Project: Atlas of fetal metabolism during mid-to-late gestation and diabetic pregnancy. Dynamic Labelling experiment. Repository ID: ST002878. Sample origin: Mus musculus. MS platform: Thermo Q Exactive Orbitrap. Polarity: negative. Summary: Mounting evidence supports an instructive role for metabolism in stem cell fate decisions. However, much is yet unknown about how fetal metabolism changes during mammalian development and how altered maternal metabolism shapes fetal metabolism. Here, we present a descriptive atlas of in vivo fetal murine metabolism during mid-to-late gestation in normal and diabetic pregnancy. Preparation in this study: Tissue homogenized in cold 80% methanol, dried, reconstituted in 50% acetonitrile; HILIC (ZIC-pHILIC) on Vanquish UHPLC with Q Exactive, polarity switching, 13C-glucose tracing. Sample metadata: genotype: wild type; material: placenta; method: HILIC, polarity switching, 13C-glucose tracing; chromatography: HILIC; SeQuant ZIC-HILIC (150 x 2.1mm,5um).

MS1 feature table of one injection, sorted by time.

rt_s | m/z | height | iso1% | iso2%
533 | 270.9675 | 1.3e5 | - | -
533 | 140.0046 | 1.3e5 | - | -
533 | 355.9323 | 1.2e5 | - | -
533 | 266.0875 | 1.1e5 | - | -
533 | 154.0608 | 1.1e5 | - | -
533 | 406.0373 | 1.1e5 | - | -
533 | 138.9788 | 9.4e4 | - | -
533 | 315.0214 | 8.5e4 | - | -
533 | 448.1690 | 7.1e4 | - | -
533 | 373.9427 | 7.0e4 | - | -
533 | 807.1799 | 6.2e4 | - | -
533 | 514.0987 | 6.1e4 | - | -
533 | 160.0238 | 6.1e4 | - | -
533 | 218.9874 | 5.6e4 | - | -
533 | 384.9653 | 4.3e4 | - | -
533 | 232.0210 | 4.3e4 | - | -
533 | 392.0120 | 4.2e4 | - | -
533 | 313.9765 | 4.2e4 | - | -
533 | 323.0770 | 4.1e4 | - | -
533 | 215.0551 | 4.1e4 | - | -
533 | 404.9599 | 4.0e4 | - | -
533 | 210.0067 | 3.9e4 | - | -
533 | 140.0031 | 3.6e4 | - | -
533 | 126.0018 | 3.6e4 | - | -
533 | 605.1919 | 3.2e4 | - | -
533 | 264.0355 | 2.8e4 | - | -
533 | 199.0601 | 2.0e4 | - | -
536 | 341.1078 | 1.9e5 | 15 | -
536 | 585.0495 | 1.9e5 | - | -
536 | 503.1604 | 1.9e5 | 20 | -
536 | 241.9592 | 1.7e5 | - | -
536 | 607.0315 | 1.7e5 | - | -
536 | 422.0489 | 1.6e5 | - | -
536 | 464.0047 | 1.3e5 | - | -
536 | 563.0671 | 1.3e5 | - | -
536 | 318.9859 | 1.2e5 | - | -
536 | 485.9866 | 9.4e4 | - | -
536 | 383.1184 | 8.7e4 | - | -
536 | 407.1061 | 8.6e4 | - | -
536 | 296.9647 | 7.5e4 | - | -
536 | 231.0264 | 7.3e4 | - | -
536 | 276.0829 | 7.0e4 | - | -
536 | 180.0030 | 6.9e4 | - | -
536 | 322.9861 | 6.8e4 | - | -
536 | 629.0131 | 6.5e4 | - | -
536 | 380.9889 | 6.0e4 | - | -
536 | 141.0076 | 6.0e4 | - | -
536 | 103.0023 | 5.8e4 | - | -
536 | 444.9701 | 5.7e4 | - | -
536 | 425.1287 | 5.6e4 | - | -
536 | 221.0656 | 5.0e4 | - | -
536 | 487.9949 | 4.3e4 | - | -
536 | 323.0614 | 3.9e4 | - | -
536 | 370.0300 | 3.5e4 | - | -
536 | 331.0710 | 3.1e4 | - | -
536 | 114.9349 | 2.3e4 | - | -
536 | 88.9866 | 2.1e4 | - | -
540 | 161.9924 | 1.8e5 | - | -
540 | 145.0605 | 1.3e5 | - | -
540 | 263.9414 | 1.1e5 | - | -
540 | 201.9851 | 5.3e4 | - | -
540 | 228.0615 | 5.1e4 | - | -
540 | 281.9519 | 5.1e4 | - | -
540 | 321.9620 | 3.7e4 | - | -
540 | 239.9702 | 2.7e4 | - | -
540 | 399.9390 | 2.5e4 | - | -
540 | 267.9573 | 2.3e4 | - | -
543 | 400.9885 | 1.9e5 | - | -
543 | 261.0067 | 1.7e5 | 10 | -
543 | 601.1369 | 1.5e5 | - | -
543 | 371.1117 | 1.3e5 | - | -
543 | 622.0672 | 1.3e5 | - | -
543 | 302.0639 | 1.2e5 | - | -
543 | 279.9442 | 1.2e5 | - | -
543 | 254.0333 | 8.9e4 | - | -
543 | 415.1017 | 7.5e4 | - | -
543 | 217.0455 | 7.2e4 | - | -
543 | 246.0723 | 6.8e4 | - | -
543 | 325.0767 | 6.4e4 | - | -
543 | 275.9438 | 3.4e4 | - | -
543 | 150.0215 | 2.4e4 | - | -
543 | 294.0459 | 1.9e4 | - | -
546 | 208.0275 | 2.1e5 | - | -
546 | 105.0179 | 2.0e5 | - | -
546 | 357.9466 | 2.0e5 | - | -
546 | 252.9235 | 1.6e5 | - | -
546 | 314.8793 | 1.5e5 | - | -
546 | 196.8937 | 1.4e5 | - | -
546 | 280.0126 | 1.3e5 | - | -
546 | 140.9160 | 1.3e5 | - | -
546 | 379.9284 | 1.1e5 | - | -
546 | 296.8685 | 8.1e4 | - | -
546 | 377.9206 | 7.5e4 | - | -
546 | 178.8830 | 7.2e4 | - | -
546 | 335.9649 | 7.0e4 | - | -
546 | 399.9024 | 6.1e4 | - | -
546 | 455.9235 | 5.1e4 | - | -
546 | 163.0235 | 5.0e4 | - | -
546 | 175.9452 | 3.6e4 | - | -
546 | 336.9989 | 3.5e4 | - | -
546 | 156.9348 | 2.9e4 | - | -
549 | 334.8787 | 2.1e5 | - | -
549 | 136.0228 | 1.7e5 | - | -
549 | 220.8827 | 1.3e5 | - | -
549 | 158.9240 | 1.0e5 | - | -
549 | 412.8809 | 8.8e4 | - | -
549 | 262.0318 | 8.6e4 | - | -
549 | 356.8604 | 8.1e4 | - | -
549 | 254.9358 | 8.0e4 | - | -
549 | 434.8627 | 7.0e4 | - | -
549 | 414.8449 | 6.2e4 | - | -
549 | 272.9467 | 5.5e4 | - | -
549 | 341.0872 | 5.5e4 | - | -
549 | 477.9048 | 4.8e4 | - | -
549 | 98.9724 | 4.5e4 | - | -
549 | 436.8265 | 3.9e4 | - | -
549 | 416.9645 | 3.6e4 | - | -
549 | 296.8938 | 1.9e4 | - | -
553 | 238.9760 | 2.2e5 | - | -
553 | 336.8864 | 1.5e5 | - | -
553 | 252.9723 | 1.4e5 | - | -
553 | 316.9532 | 1.4e5 | - | -
553 | 265.0418 | 1.3e5 | - | -
553 | 72.9917 | 1.1e5 | - | -
553 | 378.9802 | 1.0e5 | - | -
553 | 298.0453 | 8.7e4 | - | -
553 | 276.8944 | 6.3e4 | - | -
553 | 401.0282 | 5.8e4 | - | -
553 | 476.9566 | 4.8e4 | - | -
553 | 264.0718 | 4.2e4 | - | -
553 | 118.0123 | 4.1e4 | - | -
553 | 166.9737 | 3.5e4 | - | -
553 | 315.9565 | 3.3e4 | - | -
553 | 454.8373 | 3.3e4 | - | -
553 | 476.8188 | 2.3e4 | - | -
553 | 330.8783 | 2.2e4 | - | -
553 | 90.0264 | 2.2e4 | - | -
553 | 394.9305 | 1.9e4 | - | -
556 | 133.0170 | 1.2e5 | - | -
556 | 782.1420 | 1.1e5 | 26 | -
556 | 238.9097 | 6.6e4 | - | -
556 | 220.8988 | 6.4e4 | - | -
556 | 115.0065 | 6.1e4 | - | -
556 | 387.1164 | 6.0e4 | - | -
556 | 133.0211 | 6.0e4 | - | -
556 | 318.8757 | 4.7e4 | - | -
556 | 154.9948 | 4.6e4 | - | -
556 | 200.9422 | 3.9e4 | - | -
556 | 428.0143 | 3.7e4 | - | -
556 | 294.9048 | 2.9e4 | - | -
556 | 340.8576 | 1.9e4 | - | -
556 | 498.9386 | 1.8e4 | - | -
559 | 118.9502 | 9.3e4 | - | -
559 | 349.0208 | 9.2e4 | - | -
559 | 235.9906 | 9.1e4 | - | -
559 | 313.9682 | 8.2e4 | - | -
559 | 203.0662 | 7.6e4 | - | -
559 | 392.9416 | 7.5e4 | - | -
559 | 565.0099 | 5.7e4 | - | -
559 | 192.0502 | 5.6e4 | - | -
559 | 260.8915 | 5.6e4 | - | -
559 | 396.8527 | 3.3e4 | - | -
559 | 456.8451 | 3.3e4 | - | -
559 | 280.9089 | 2.7e4 | - | -
559 | 348.0246 | 2.0e4 | - | -
559 | 340.8751 | 1.8e4 | - | -
562 | 136.9607 | 5.9e4 | - | -
562 | 358.8860 | 2.7e4 | - | -
562 | 298.8764 | 2.5e4 | - | -
566 | 328.9363 | 1.7e5 | - | -
566 | 763.1894 | 1.6e5 | 28 | -
566 | 75.0074 | 1.4e5 | - | -
566 | 228.9956 | 1.3e5 | - | -
566 | 187.1075 | 1.2e5 | - | -
566 | 285.0486 | 9.6e4 | - | -
566 | 387.0088 | 9.2e4 | - | -
566 | 335.1564 | 9.0e4 | - | -
566 | 408.9907 | 8.1e4 | - | -
566 | 367.0091 | 6.3e4 | - | -
566 | 405.1269 | 5.0e4 | - | -
566 | 348.9542 | 5.0e4 | - | -
566 | 326.9725 | 4.6e4 | - | -
566 | 313.1705 | 3.2e4 | - | -
566 | 258.0377 | 3.1e4 | - | -
566 | 883.1478 | 2.8e4 | - | -
566 | 312.9768 | 2.6e4 | - | -
566 | 125.8988 | 2.5e4 | - | -
566 | 806.2321 | 1.8e4 | - | -
566 | 261.0672 | 1.5e4 | - | -
569 | 189.0505 | 1.8e5 | - | -
569 | 422.0248 | 1.6e5 | - | -
569 | 152.9849 | 1.4e5 | - | -
569 | 319.0428 | 1.3e5 | - | -
569 | 390.9532 | 1.2e5 | - | -
569 | 239.0026 | 1.0e5 | - | -
569 | 310.9876 | 9.8e4 | - | -
569 | 182.0116 | 7.3e4 | - | -
569 | 157.0105 | 7.0e4 | - | -
569 | 444.0898 | 6.9e4 | - | -
569 | 270.0283 | 6.3e4 | - | -
